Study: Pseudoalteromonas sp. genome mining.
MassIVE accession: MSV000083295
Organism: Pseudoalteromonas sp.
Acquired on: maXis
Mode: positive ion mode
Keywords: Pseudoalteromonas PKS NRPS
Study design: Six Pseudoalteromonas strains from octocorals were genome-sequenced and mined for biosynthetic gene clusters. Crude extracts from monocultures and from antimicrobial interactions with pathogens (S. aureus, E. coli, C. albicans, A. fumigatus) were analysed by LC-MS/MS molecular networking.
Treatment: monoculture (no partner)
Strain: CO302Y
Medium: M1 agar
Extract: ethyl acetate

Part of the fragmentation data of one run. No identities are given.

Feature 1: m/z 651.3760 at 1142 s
strong (>30%): 615.4262 616.4237
medium (5-30%): 123.1146 127.0736 129.0648 142.9836 233.0526 237.1444 267.1291 319.2339 395.3681 415.3740 451.3508 567.1974 586.2108 617.4285 648.5391 649.3182

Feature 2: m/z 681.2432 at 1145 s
strong (>30%): 591.2752
medium (5-30%): 102.0641 124.0787 146.0938 150.0659 161.1295 217.1024 253.1690 265.1227 407.1878 511.1582 545.2758 546.2658 592.2690 629.2610 631.2527 635.2798 679.4600

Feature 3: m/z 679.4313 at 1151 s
strong (>30%): 677.4406
medium (5-30%): 131.0827 133.0821 166.0979 173.0753 190.1112 202.1162 219.1126 287.1433 310.6990 311.1695 387.2442 443.2232 525.3675 563.3545 629.2621 662.2319 666.1520

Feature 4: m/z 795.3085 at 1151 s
strong (>30%): 405.0079 421.0393 422.0343 463.0851
medium (5-30%): 146.0915 153.0665 167.0807 190.1166 345.0072 369.0472 406.0140 407.0017 423.0352 439.0637 464.0845 515.0884 679.4515 749.3361

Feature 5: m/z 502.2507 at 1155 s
strong (>30%): 356.1384
medium (5-30%): 202.0843 223.0808 224.0912 225.0919 272.0894 273.1109 311.1373 328.1028 328.1411 357.1416 358.1407 373.1935
weak (<5%): 213.0985 229.0404 263.0793 327.1064 329.1549

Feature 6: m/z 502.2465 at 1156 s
strong (>30%): 356.1385
medium (5-30%): 223.0858 224.0936 328.1019 328.1418 329.1486 357.1391 466.2604
weak (<5%): 132.0443 211.0852 213.1020 225.0987 236.0891 272.1019 301.0946 311.1179 461.2694 485.2906

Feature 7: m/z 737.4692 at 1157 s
strong (>30%): 131.0901 140.0769 146.0899 168.1107 175.1304 233.1726 281.1163 312.1385 339.2569 352.8311 401.2293 409.2815 435.1743 525.3463 621.4031 646.3840 681.2618 735.4843

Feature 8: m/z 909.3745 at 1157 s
strong (>30%): 115.0692 133.0891 157.0989 171.0926 173.0980 231.0846 265.0987 343.1665 397.2344 438.7806 470.8084 539.2516 621.4152 641.9555 891.5879 892.5720 893.5834 907.7803

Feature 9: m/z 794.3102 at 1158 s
strong (>30%): 405.0104 421.0403 422.0414 463.0905
medium (5-30%): 117.0863 146.0921 153.0664 345.0080 369.0407 406.0170 412.0983 423.0306 439.0511 464.0881 465.0845 515.0772
weak (<5%): 407.0038 447.0632

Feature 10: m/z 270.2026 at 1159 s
strong (>30%): 225.1591
medium (5-30%): 98.0590 109.8625 122.0931 124.0455 134.1035 137.0799 140.1005 167.1144 168.0997 169.0833 179.1346 194.0544 195.1334 207.1462 226.1553 237.1221

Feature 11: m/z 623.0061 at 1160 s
strong (>30%): 477.9882 540.0056
medium (5-30%): 269.9388 289.9424 292.9223 331.9557 349.9633 351.9589 352.9451 393.9706 413.9749 415.9723 455.9873 457.9780 475.9901 541.0139 558.0128
weak (<5%): 287.9446

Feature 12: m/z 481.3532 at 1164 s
strong (>30%): 225.0417 339.2442 463.3666
medium (5-30%): 136.1084 155.1418 207.0287 207.1957 223.0626 244.2334 246.1926 281.0565 294.1639 340.2501 353.2563 416.1989 434.2130 464.3685 479.2576

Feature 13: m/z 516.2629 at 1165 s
strong (>30%): 356.1392
medium (5-30%): 132.0417 223.0893 224.0938 225.0979 272.0926 328.1106 328.1399 329.1121 329.1518 357.1400 445.2845 480.2589 514.4041
weak (<5%): 263.0926 299.1087 301.0937 327.1179

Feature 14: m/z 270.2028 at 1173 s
strong (>30%): 140.1051 168.0984 225.1556 226.1500
medium (5-30%): 98.0594 112.0732 121.0991 126.0896 167.1139 169.0846 179.1211 193.1266 207.1451 210.9997 215.1808 224.1348 227.1573 228.1830

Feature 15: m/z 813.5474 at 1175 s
strong (>30%): 117.0891 131.0883 175.1274 186.1264 233.1741 244.1623 291.2144 679.4586 795.5389
medium (5-30%): 99.0802 153.1010 204.1392 223.1411 234.1796 313.1962 349.2570 779.5519 811.5388

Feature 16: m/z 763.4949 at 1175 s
strong (>30%): 117.0892 124.0773 129.0899 146.0921 157.1012 168.1052 177.1095 186.1159 191.1245 197.0798 389.2498 438.2789 487.3162 505.3390 727.5128 737.5015 761.4912 761.5338

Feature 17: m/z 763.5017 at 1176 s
strong (>30%): 124.0773 168.1037 175.1283 177.1078 190.1204 342.2133 351.2243 371.2365 389.2512 496.8558 505.3318 554.3684 563.3715 621.4239 679.4578 738.5054 761.5004 761.8332

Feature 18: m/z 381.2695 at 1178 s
strong (>30%): 234.1141 236.1218 279.1761 291.1688 336.2219
medium (5-30%): 103.1160 112.0736 126.0836 143.0807 178.0865 179.0635 180.0984 206.1171 225.1663 235.1171 263.1408 292.1529 337.2308

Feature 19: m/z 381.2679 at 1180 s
strong (>30%): 279.1665 291.1698 336.2277
medium (5-30%): 112.0760 126.1028 178.1074 180.0826 180.1034 225.1524 234.1162 236.1273 292.1760 293.1912 334.1857 336.2703 337.1954 337.2379 348.0965

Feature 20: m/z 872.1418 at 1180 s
strong (>30%): 124.0791 133.0880 146.0910 168.1027 173.1149 185.0756 186.1219 374.2118 389.2042 409.2851 496.8437 505.3237 679.4606 836.5731 844.0333 853.6137 868.6378 868.7310

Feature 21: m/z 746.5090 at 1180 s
strong (>30%): 117.0872 131.0874 133.0829 157.1228 175.1057 175.1297 186.1204 199.0908 233.1794 244.1685 289.1848 447.2901 505.3331 554.3673 563.3828 621.4305 679.4612 737.5120

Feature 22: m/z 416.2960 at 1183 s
strong (>30%): 120.0794 166.0847 336.2381 381.2866
medium (5-30%): 121.0818 127.0729 148.0478 177.0878 222.1190 231.0526 235.1376 236.1236 263.1266 291.1646 322.2108 336.1871 337.2314 382.2959

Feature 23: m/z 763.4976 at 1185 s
strong (>30%): 101.0674 115.0759 117.0904 133.0953 146.0918 166.0876 168.1078 199.1318 233.1713 371.2377 447.3041 505.3340 525.8618 563.3661 621.4126 622.4180 680.4458 737.5093

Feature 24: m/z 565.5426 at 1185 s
strong (>30%): 282.2775 310.3076
medium (5-30%): 281.2901 283.2804 299.3043 309.3235 311.3124 327.3384
weak (<5%): 100.0825 212.1380 255.1101 286.0443 322.2988 328.3404 409.2788 521.2833 562.3820 563.3729

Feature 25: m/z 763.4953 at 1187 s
strong (>30%): 101.0672 117.0875 133.0839 146.0928 175.1297 206.1324 233.1740 389.2493 447.2952 448.3187 467.3052 496.8287 505.3371 563.3799 564.3804 621.4089 641.9263 679.4515

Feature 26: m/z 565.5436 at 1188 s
strong (>30%): 282.2726 310.3087
medium (5-30%): 151.0653 183.0777 280.2582 281.2939 283.2773 299.3094 309.3276 311.3112 313.7147 325.2356 327.3339 328.3314 366.2635 471.3308 562.3329 563.3416

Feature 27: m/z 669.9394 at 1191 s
strong (>30%): 115.1075 117.0885 124.0793 164.0961 168.1037 173.1518 177.1121 339.2415 340.2422 380.2420 389.2556 409.2686 505.3305 583.9016 621.4243 667.4359 667.6994 667.8065

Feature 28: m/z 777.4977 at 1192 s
strong (>30%): 102.0639 115.0778 124.0772 133.0860 166.0918 168.0914 175.1341 197.0772 313.1965 351.2225 351.2487 380.2493 409.2631 447.2942 505.3317 554.3768 679.4659 737.5043

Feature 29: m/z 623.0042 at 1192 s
strong (>30%): 477.9886 540.0081
medium (5-30%): 289.9429 331.9520 332.9503 351.9636 353.9556 373.9625 393.9695 395.9640 413.9733 415.9727 455.9941 457.9796 475.9942 478.9917 541.0024 558.0137

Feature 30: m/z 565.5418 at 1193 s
strong (>30%): 282.2773 310.3105 327.3357
medium (5-30%): 281.2987 283.2843 299.3068 300.3082 309.3242 311.3097 322.3066 563.3952
weak (<5%): 95.0856 136.1086 312.3307 328.3415 339.1589 339.2507 546.4501

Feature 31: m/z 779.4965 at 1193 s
strong (>30%): 409.2670 777.5131
medium (5-30%): 131.0858 133.0811 146.0916 175.1304 186.1224 215.1411 219.1379 233.1655 273.1982 302.1982 409.7624 438.2993 447.2903 496.8202 679.4598 776.4951

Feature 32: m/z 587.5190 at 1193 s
strong (>30%): 103.0374 120.0444 136.0586 146.0891 236.1136 289.1373 300.2359 300.2962 305.2444 310.1168 333.2410 334.2394 547.3351 554.3605 558.0172 584.4958 585.4822 585.5362

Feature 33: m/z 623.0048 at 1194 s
strong (>30%): 477.9869 540.0046 558.0160
medium (5-30%): 248.9807 289.9466 291.9395 331.9571 333.9534 351.9607 353.9515 393.9691 413.9786 415.9707 455.9827 475.9902 541.0016
weak (<5%): 269.9355 457.9812

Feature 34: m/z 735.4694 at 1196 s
strong (>30%): 117.0877 124.0750 146.0940 164.0893 175.1337 177.1118 186.1206 190.1164 233.1803 351.2299 409.2686 438.2912 505.3312 563.3748 621.4213 733.1366 733.2286 733.4951

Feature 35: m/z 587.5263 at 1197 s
strong (>30%): 124.0810 164.9275 207.0161 229.0525 233.1411 253.0918 320.2196 333.2353 355.0570 467.8072 469.2092 473.0829 505.3197 529.2961 541.4803 558.0045 585.2809 585.3782

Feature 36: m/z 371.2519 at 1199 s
strong (>30%): 136.1095 353.2565
medium (5-30%): 97.0874 124.1163 136.1682 137.1141 150.1266 169.0982 221.2114 227.1217 260.1982 285.0138 354.2581
weak (<5%): 125.1178 144.0830 148.1091 191.1290 250.2131

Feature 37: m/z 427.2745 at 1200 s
strong (>30%): 425.2851
medium (5-30%): 107.0848 128.1107 139.0238 184.1794 235.1545 271.0684 289.1431 298.1633 299.1689 309.3209 315.1194 325.1938 337.2090 382.2293 383.2618 410.2779 425.2091

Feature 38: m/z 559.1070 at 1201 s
strong (>30%): 124.0826 207.0356 223.0667 225.0419 227.0408 267.9987 268.9925 283.0488 285.0153 300.0593 301.0589 305.2488 356.0683 357.0641 358.0695 371.2365 556.3589 556.5720

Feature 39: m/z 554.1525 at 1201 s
strong (>30%): 223.0607 225.0418 281.0485 285.0077 299.0607 355.0696 357.0674
medium (5-30%): 207.0274 224.0623 266.9968 267.9984 282.0478 286.0012 300.0602 356.0681 371.1003 551.4703 551.6360

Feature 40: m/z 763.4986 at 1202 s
strong (>30%): 186.1266 197.0763 212.1305 409.2595 438.2876 496.3257 505.3363 525.3472 525.8510 554.3707 554.8647 583.3760 621.4175 679.4630 700.4754 747.4983 761.4927 761.8307

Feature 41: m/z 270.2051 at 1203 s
strong (>30%): 168.1016 225.1558
medium (5-30%): 98.0612 126.0859 140.1043 141.1067 167.1149 169.0836 207.1468 226.1401 226.1599
weak (<5%): 120.0456 156.1071 167.0869 177.0901 208.1456 226.2526 227.1446

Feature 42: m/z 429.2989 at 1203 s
strong (>30%): 107.0768 109.0817 125.0976 134.0560 233.0275 293.0874 298.1665 366.3765 382.1699 382.2236 383.2772 409.2343 426.4211 427.3076
medium (5-30%): 201.1666 299.1656 315.1903 375.2252

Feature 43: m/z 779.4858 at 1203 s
strong (>30%): 117.0874 186.1210 233.1753 244.1638 351.2181 371.2421 447.2929 467.8139 554.8635 563.3713 564.3866 583.3894 641.4453 679.4554 737.5034 776.5428 776.7529 777.5149

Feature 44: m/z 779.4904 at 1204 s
strong (>30%): 186.1210 525.3465 737.5001 777.5257
medium (5-30%): 175.1161 215.1482 216.9182 380.2420 409.2625 467.3104 505.3262 583.3951 641.4315 679.4639 768.9984 776.1744 776.2772 776.8410

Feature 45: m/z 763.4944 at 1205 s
strong (>30%): 102.0662 109.0769 146.0928 190.1216 210.1224 331.2078 380.2457 438.2801 447.2887 496.3267 525.3557 554.3831 554.8735 603.4030 746.9951 760.1772 761.1552 761.8204

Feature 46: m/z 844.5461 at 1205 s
strong (>30%): 133.0862 161.1189 175.1314 186.1207 233.1782 351.2236 380.2603 438.7824 466.3054 554.8707 612.4236 737.4934 823.5580 841.5799 841.6438 841.9077 842.1182 842.2382

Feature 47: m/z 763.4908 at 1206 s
strong (>30%): 215.1396 233.1718 315.1871 380.2473 389.2555 409.2769 447.2931 467.3041 467.8103 505.3353 516.3460 554.3682 612.4199 621.4139 679.4830 761.4688 761.4918 761.5487

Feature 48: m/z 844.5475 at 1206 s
strong (>30%): 117.0890 175.1302 186.1213 215.1427 380.2464 389.2487 409.2683 430.2885 438.2902 467.3035 563.3749 622.4056 823.8876 824.2250 841.5829 841.9125 842.2373 842.6039

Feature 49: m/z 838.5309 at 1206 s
strong (>30%): 133.0859 160.1134 175.1304 186.1225 215.1428 233.1769 281.8481 331.2321 371.2391 380.2434 409.2772 438.2817 438.7811 495.3237 496.3185 554.8803 563.3718 679.4637

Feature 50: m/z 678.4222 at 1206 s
strong (>30%): 102.0643 182.1231 229.0482 233.1764 313.1974 379.2408 380.2500 409.2549 467.8021 496.8238 505.3316 525.3500 621.4285 675.0520 675.4393 675.4922 676.4515 676.4987

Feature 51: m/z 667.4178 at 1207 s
strong (>30%): 169.0891 175.1298 216.9194 322.6996 389.2632 396.9290 438.7891 447.2985 496.3221 505.3351 525.3445 563.3867 583.3892 597.4125 622.0369 663.7684 664.4557 665.4659

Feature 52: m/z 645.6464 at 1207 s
strong (>30%): 117.0909 124.0806 176.0656 313.1914 380.2409 400.2627 409.7675 438.2847 447.2976 467.3023 525.3530 554.8775 563.3744 587.5532 588.5555 642.4353 643.4261 644.0945

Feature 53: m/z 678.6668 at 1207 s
strong (>30%): 186.1199 199.0912 233.1809 251.0335 255.1522 302.2043 313.2042 322.2013 389.2506 409.2714 409.7670 438.2880 447.2868 505.3348 525.3502 644.9241 675.4500 676.4225

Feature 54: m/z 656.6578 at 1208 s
strong (>30%): 117.0884 124.0780 157.1000 177.1110 186.1226 251.0280 371.2387 381.0520 409.2746 448.3004 467.3106 487.3304 493.3372 505.3329 554.3705 654.4564 655.0215 655.0524

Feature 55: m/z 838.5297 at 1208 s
strong (>30%): 175.1301 215.1404 233.1751 262.8302 302.2004 351.2069 380.2457 409.2689 435.2796 438.2903 438.7829 467.3121 496.3295 554.3694 621.4341 737.4954 795.5406 834.5427

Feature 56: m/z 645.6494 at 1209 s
strong (>30%): 117.0878 132.0793 175.1299 186.1256 197.1165 251.0285 313.2030 371.2549 379.7413 389.2609 447.2927 554.8782 587.5633 621.4253 642.5277 642.9070 643.4240 643.5154

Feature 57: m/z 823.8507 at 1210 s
strong (>30%): 124.0780 175.1354 216.9232 226.9488 244.1700 273.1889 371.2446 380.2481 409.2668 447.2973 525.3533 621.4078 699.4736 737.5036 805.2988 821.3905 821.5541 822.2311

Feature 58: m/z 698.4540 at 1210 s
strong (>30%): 157.1291 186.1217 226.9462 273.1851 380.2459 409.2620 409.7812 429.2845 447.2901 496.3297 496.8346 554.3587 583.4061 642.4488 678.4533 678.9592 695.2896 695.6692

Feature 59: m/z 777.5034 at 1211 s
strong (>30%): 124.0806 215.1454 228.8143 244.1589 377.2403 409.2496 467.3083 496.3217 525.3537 612.4020 751.4909 775.2033 775.5081
medium (5-30%): 376.9806 380.2441 737.5120 773.5859 774.5538

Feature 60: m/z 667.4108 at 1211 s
strong (>30%): 157.1013 168.1048 175.1295 187.1239 200.9563 216.9236 313.1974 389.2533 438.2852 438.7893 447.2818 467.3100 526.3438 624.9975 660.0135 664.4440 664.9960 665.4706

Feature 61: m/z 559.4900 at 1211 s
strong (>30%): 158.9608 216.9202 218.9185 226.9507
medium (5-30%): 133.0856 160.9247 176.0337 192.1716 227.9538 251.0289 268.1690 271.0493 305.1785 323.1843 358.2254 377.2442 515.3181 544.0031

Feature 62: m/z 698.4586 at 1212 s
strong (>30%): 158.9588 186.1298 215.1417 226.9462 273.1894 296.9854 311.9557 313.1942 313.7026 351.7297 380.2414 389.2454 409.2679 467.3093 487.3213 667.6966 678.6840 695.4622

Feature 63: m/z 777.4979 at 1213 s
strong (>30%): 115.0756 157.1224 216.9218 226.9491 247.8300 251.0312 273.1823 302.2042 409.2581 438.2823 467.3037 583.3886 583.8988 752.1740 759.5638 775.0464 775.1655 775.5532

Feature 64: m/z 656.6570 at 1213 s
strong (>30%): 117.0931 186.1165 226.9494 233.1715 317.2022 380.2447 409.2604 409.7640 429.7928 432.2573 438.2898 447.2932 496.3300 586.7148 621.4294 654.4291 655.0277 655.1395

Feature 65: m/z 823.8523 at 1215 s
strong (>30%): 226.9510 244.1653 251.1819 342.2206 351.2234 352.8936 420.8886 438.2812 447.2865 679.4660 737.4954 795.5392 821.3845 821.5687 822.2314
medium (5-30%): 157.1181 218.9165 230.1401

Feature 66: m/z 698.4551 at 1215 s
strong (>30%): 226.9494
medium (5-30%): 115.1088 158.9597 186.1242 232.8933 251.0229 294.9450 362.9224 409.2591 496.3192 505.3318 554.3651 622.4318 678.4424 678.6760 679.4506 695.2515 695.4958

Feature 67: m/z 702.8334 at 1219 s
strong (>30%): 226.9494 699.4882
medium (5-30%): 158.9617 362.9261 698.9885 699.9905 700.4664 700.7098
weak (<5%): 227.9525 313.1890 430.9111 438.2891 438.7775 447.2891 698.4958 700.2233 700.9599 701.2278

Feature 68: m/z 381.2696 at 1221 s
strong (>30%): 234.1103 291.1650 336.2267
medium (5-30%): 112.0751 126.0896 127.0912 157.1315 180.1017 206.1162 225.1593 226.1616 236.1279 263.1387 263.1723 279.1700 292.1695 322.2102 337.2267

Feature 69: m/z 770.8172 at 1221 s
strong (>30%): 226.9491 362.9264 430.9131
medium (5-30%): 117.0881 146.0909 157.1178 175.1268 215.1411 233.1728 294.9388 313.1974 447.2845 496.3323 555.3591 621.4280 760.0828 769.0056 769.2615

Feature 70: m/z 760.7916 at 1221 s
strong (>30%): 216.9225 226.9495 352.8920
medium (5-30%): 124.0782 131.0870 146.0884 389.2628 409.2649 438.2906 447.2802 487.3179 525.3570 563.3826 736.8256 737.5068 756.8316 758.2518 758.5157

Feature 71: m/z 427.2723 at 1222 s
strong (>30%): 298.1647 382.2315
medium (5-30%): 107.0839 125.0943 167.1056 168.1051 177.0877 270.1655 280.1537 299.1666 300.1618 325.2076 338.2254 364.2261 365.2128 379.2402 383.2342 409.2769

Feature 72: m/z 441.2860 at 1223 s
strong (>30%): 298.1625 312.1811 382.2299 396.2462
medium (5-30%): 103.1240 113.1019 143.0682 164.9902 181.1222 209.1221 227.1253 284.1898 313.1797 378.2508 397.2516 397.2951 398.2454 423.3014

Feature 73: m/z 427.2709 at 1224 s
strong (>30%): 298.1634 382.2290 382.2724
medium (5-30%): 103.1211 126.0819 167.1140 185.1154 270.1691 279.1650 280.1541 299.1652 336.2239 337.2034 364.2248 381.2855 383.2337 383.2698 409.2763

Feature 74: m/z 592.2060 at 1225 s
strong (>30%): 523.2161 533.1917 551.2021 552.2017 553.2010 569.2145
medium (5-30%): 321.0330 323.0363 335.0658 430.1653 441.1694 505.1904 524.2185 525.2008 534.1899 535.1953 570.2266 571.2100
